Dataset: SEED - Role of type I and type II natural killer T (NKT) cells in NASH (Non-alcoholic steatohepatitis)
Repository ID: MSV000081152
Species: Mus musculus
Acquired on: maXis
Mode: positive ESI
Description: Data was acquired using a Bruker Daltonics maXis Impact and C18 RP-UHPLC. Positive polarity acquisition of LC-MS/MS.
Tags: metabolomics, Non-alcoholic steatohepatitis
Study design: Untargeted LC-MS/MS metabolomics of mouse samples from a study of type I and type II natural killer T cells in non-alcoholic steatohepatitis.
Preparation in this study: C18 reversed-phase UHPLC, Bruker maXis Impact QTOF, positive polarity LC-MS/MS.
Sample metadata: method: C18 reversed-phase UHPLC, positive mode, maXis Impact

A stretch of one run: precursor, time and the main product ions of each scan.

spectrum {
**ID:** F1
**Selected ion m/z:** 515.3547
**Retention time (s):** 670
m/z & intensidade \\
515.3568 & 1000 \\
158.9658 & 234 \\
226.9502 & 145 \\
243.9434 & 77 \\
176.0654 & 64 \\
175.9580 & 63 \\
469.3105 & 55 \\
90.9789 & 49 \\
513.3452 & 48 \\
}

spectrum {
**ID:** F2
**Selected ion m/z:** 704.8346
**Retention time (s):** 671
m/z & intensidade \\
226.9525 & 1000 \\
158.9657 & 213 \\
362.9265 & 192 \\
447.2908 & 132 \\
409.2619 & 99 \\
467.3134 & 99 \\
496.3333 & 89 \\
389.2549 & 77 \\
679.4656 & 77 \\
87.0428 & 76 \\
90.9770 & 72 \\
117.0897 & 70 \\
563.3831 & 68 \\
687.1380 & 57 \\
430.9076 & 56 \\
525.3550 & 56 \\
380.2505 & 56 \\
371.2439 & 55 \\
294.9318 & 54 \\
505.3334 & 53 \\
686.7999 & 53 \\
157.1238 & 52 \\
621.4117 & 52 \\
690.1357 & 50 \\
467.8111 & 50 \\
438.2923 & 49 \\
438.7927 & 47 \\
313.1997 & 42 \\
}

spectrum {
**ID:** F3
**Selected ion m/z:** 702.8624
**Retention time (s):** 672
m/z & intensidade \\
226.9522 & 1000 \\
158.9649 & 226 \\
409.2682 & 121 \\
362.9244 & 104 \\
621.4225 & 101 \\
699.4576 & 98 \\
438.2936 & 92 \\
525.3484 & 90 \\
467.3103 & 88 \\
447.2930 & 86 \\
679.4650 & 84 \\
117.0912 & 79 \\
699.9626 & 77 \\
429.2826 & 75 \\
380.2387 & 74 \\
496.8351 & 72 \\
90.9770 & 72 \\
430.9174 & 70 \\
496.3250 & 63 \\
669.4311 & 62 \\
157.1036 & 56 \\
233.1732 & 55 \\
294.9403 & 54 \\
409.7694 & 52 \\
351.2276 & 50 \\
554.3658 & 49 \\
583.8871 & 49 \\
200.1231 & 46 \\
}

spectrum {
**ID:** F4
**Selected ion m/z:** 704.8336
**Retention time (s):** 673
m/z & intensidade \\
226.9522 & 1000 \\
158.9646 & 243 \\
362.9290 & 198 \\
175.1361 & 128 \\
87.0449 & 125 \\
447.2945 & 112 \\
117.0906 & 108 \\
467.3101 & 108 \\
430.9149 & 105 \\
389.2552 & 105 \\
679.4636 & 90 \\
186.1254 & 89 \\
294.9445 & 88 \\
409.2702 & 84 \\
157.1252 & 82 \\
438.2906 & 81 \\
554.3692 & 81 \\
496.3309 & 75 \\
438.7904 & 69 \\
409.7685 & 67 \\
380.2437 & 67 \\
313.2000 & 65 \\
686.8056 & 64 \\
669.4399 & 64 \\
563.3777 & 59 \\
157.1056 & 56 \\
621.4308 & 56 \\
525.3513 & 53 \\
}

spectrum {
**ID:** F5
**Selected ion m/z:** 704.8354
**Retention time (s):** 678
m/z & intensidade \\
226.9523 & 1000 \\
158.9649 & 266 \\
505.3343 & 162 \\
362.9279 & 161 \\
389.2507 & 157 \\
467.3078 & 138 \\
621.4139 & 119 \\
87.0447 & 115 \\
679.4620 & 114 \\
447.2900 & 110 \\
496.3327 & 109 \\
380.2439 & 102 \\
438.2924 & 101 \\
409.2652 & 100 \\
525.3508 & 100 \\
117.0918 & 97 \\
313.2000 & 87 \\
563.3780 & 77 \\
186.1235 & 74 \\
90.9765 & 73 \\
227.9590 & 64 \\
157.1212 & 60 \\
467.8099 & 56 \\
409.7677 & 53 \\
438.7892 & 51 \\
175.1327 & 51 \\
351.2303 & 51 \\
294.9406 & 50 \\
}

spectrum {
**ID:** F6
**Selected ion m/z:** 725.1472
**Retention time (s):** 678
m/z & intensidade \\
725.1509 & 1000 \\
706.1508 & 398 \\
87.0445 & 333 \\
706.4889 & 215 \\
226.9529 & 138 \\
706.8284 & 117 \\
705.4744 & 73 \\
203.1258 & 72 \\
707.1504 & 67 \\
200.1188 & 63 \\
709.8100 & 61 \\
99.0807 & 50 \\
710.1452 & 48 \\
88.0458 & 48 \\
261.1726 & 46 \\
707.4899 & 45 \\
709.4763 & 44 \\
591.3682 & 39 \\
533.3281 & 39 \\
705.8058 & 38 \\
475.3035 & 37 \\
722.4786 & 36 \\
341.1955 & 36 \\
573.3649 & 36 \\
}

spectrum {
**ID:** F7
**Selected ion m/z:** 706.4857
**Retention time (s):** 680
m/z & intensidade \\
706.4862 & 1000 \\
226.9527 & 163 \\
467.3120 & 82 \\
438.2882 & 63 \\
389.2533 & 53 \\
447.2957 & 52 \\
679.4625 & 48 \\
409.2720 & 45 \\
496.3289 & 42 \\
158.9644 & 41 \\
409.7715 & 41 \\
117.0920 & 40 \\
525.3513 & 37 \\
175.1343 & 37 \\
505.3337 & 36 \\
563.3788 & 35 \\
438.7915 & 35 \\
380.2482 & 34 \\
621.4197 & 31 \\
186.1253 & 29 \\
704.9648 & 28 \\
467.8123 & 26 \\
704.4741 & 26 \\
233.1754 & 25 \\
496.8378 & 22 \\
680.4687 & 22 \\
554.3785 & 21 \\
351.2245 & 20 \\
}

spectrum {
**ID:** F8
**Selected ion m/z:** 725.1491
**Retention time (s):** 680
m/z & intensidade \\
725.1525 & 1000 \\
706.1515 & 316 \\
706.4835 & 274 \\
87.0434 & 208 \\
706.8198 & 205 \\
203.1295 & 97 \\
707.1624 & 94 \\
226.9521 & 86 \\
417.2458 & 62 \\
709.8124 & 57 \\
200.1209 & 54 \\
705.8071 & 53 \\
261.1688 & 48 \\
721.4954 & 37 \\
685.4326 & 35 \\
158.9652 & 33 \\
117.0944 & 33 \\
709.4786 & 31 \\
475.2900 & 30 \\
568.8796 & 28 \\
707.4787 & 26 \\
394.2556 & 25 \\
626.9021 & 24 \\
}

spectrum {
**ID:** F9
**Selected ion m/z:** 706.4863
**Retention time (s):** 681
m/z & intensidade \\
706.4860 & 1000 \\
226.9520 & 134 \\
409.2666 & 67 \\
447.2939 & 64 \\
467.3094 & 59 \\
438.2881 & 55 \\
505.3365 & 52 \\
380.2463 & 49 \\
679.4567 & 43 \\
158.9638 & 42 \\
621.4158 & 37 \\
467.8097 & 35 \\
563.3806 & 32 \\
496.3331 & 31 \\
186.1245 & 29 \\
389.2535 & 28 \\
157.1050 & 27 \\
704.4752 & 27 \\
704.9733 & 25 \\
525.3527 & 23 \\
87.0448 & 23 \\
351.2259 & 23 \\
409.7666 & 22 \\
117.0903 & 22 \\
313.2002 & 22 \\
233.1738 & 22 \\
175.1353 & 22 \\
680.4616 & 21 \\
}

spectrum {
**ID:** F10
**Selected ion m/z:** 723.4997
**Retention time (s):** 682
m/z & intensidade \\
87.0445 & 1000 \\
706.1497 & 577 \\
706.4880 & 538 \\
226.9521 & 529 \\
203.1281 & 465 \\
200.1252 & 320 \\
158.9644 & 312 \\
709.8134 & 267 \\
720.4566 & 267 \\
475.2830 & 259 \\
709.4857 & 231 \\
417.2418 & 222 \\
706.8237 & 218 \\
721.1522 & 208 \\
597.3864 & 202 \\
721.4734 & 197 \\
243.9414 & 190 \\
117.0916 & 186 \\
423.2646 & 174 \\
707.4601 & 144 \\
626.4095 & 133 \\
186.1243 & 125 \\
}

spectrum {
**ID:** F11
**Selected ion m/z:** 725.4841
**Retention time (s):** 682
m/z & intensidade \\
725.4864 & 1000 \\
706.1513 & 688 \\
706.4856 & 626 \\
706.8198 & 456 \\
87.0454 & 342 \\
707.1497 & 140 \\
533.3289 & 104 \\
709.8105 & 100 \\
203.1301 & 88 \\
200.1218 & 83 \\
226.9510 & 80 \\
707.4664 & 72 \\
385.2429 & 71 \\
568.3740 & 57 \\
319.2103 & 57 \\
475.2901 & 54 \\
261.1683 & 52 \\
710.4860 & 52 \\
705.4832 & 51 \\
685.4448 & 51 \\
158.9646 & 48 \\
258.1627 & 48 \\
424.2633 & 47 \\
710.1453 & 47 \\
707.8205 & 46 \\
216.9250 & 45 \\
}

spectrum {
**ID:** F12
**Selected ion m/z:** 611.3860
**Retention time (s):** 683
m/z & intensidade \\
611.3884 & 1000 \\
200.9523 & 159 \\
87.0447 & 114 \\
226.9493 & 93 \\
90.9749 & 77 \\
135.0002 & 63 \\
270.9818 & 63 \\
336.9229 & 58 \\
343.2260 & 56 \\
283.2662 & 51 \\
}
